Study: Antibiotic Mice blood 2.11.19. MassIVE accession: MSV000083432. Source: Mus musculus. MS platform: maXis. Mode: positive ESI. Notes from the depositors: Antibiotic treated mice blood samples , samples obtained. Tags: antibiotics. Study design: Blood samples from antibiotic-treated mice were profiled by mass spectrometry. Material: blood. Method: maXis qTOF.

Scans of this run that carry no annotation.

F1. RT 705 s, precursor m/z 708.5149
665.4631;7
664.4557;28
663.4542;54
608.3936;30
607.3911;100
552.3271;25
551.3300;74
496.2718;16
495.2634;46
341.2108;11

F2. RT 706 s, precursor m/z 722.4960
685.4381;67
664.4656;19
663.4576;45
608.3958;26
607.3914;64
552.3333;28
551.3321;100
496.2672;16
495.2679;87
439.2071;10

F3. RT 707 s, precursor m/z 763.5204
551.3312;4
185.0752;12
184.0742;100
102.0805;4
101.0712;63
98.0725;4

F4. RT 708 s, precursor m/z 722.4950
685.4402;44
664.4580;26
663.4561;54
609.3967;8
608.3969;36
607.3931;93
552.3355;33
551.3303;100
496.2725;19
495.2674;64

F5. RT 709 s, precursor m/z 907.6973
686.4434;7
685.4441;8
247.1669;100
247.1162;7
245.1001;7
244.1137;5
243.1165;7
207.1429;6
137.0908;6
124.0884;73

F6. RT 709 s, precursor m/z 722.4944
685.4360;42
664.4539;14
663.4523;37
608.3925;27
607.3899;67
552.3314;29
551.3282;100
496.2711;29
495.2669;75
439.2035;11

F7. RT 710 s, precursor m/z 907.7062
907.7048;13
685.4464;8
383.3344;8
333.2043;8
294.2076;6
248.1677;12
247.1664;100
223.0615;8
124.0884;27
95.0863;6

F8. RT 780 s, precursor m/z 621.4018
558.0228;27
540.0123;100
477.9883;24
475.9980;36
413.9781;23
393.9807;24
287.9599;28
269.9228;25
163.0752;31

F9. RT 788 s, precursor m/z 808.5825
808.5859;10
184.0727;100
146.9821;18

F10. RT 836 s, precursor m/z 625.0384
623.0327;25
622.0292;100
541.0074;4
540.0070;14
477.9898;5
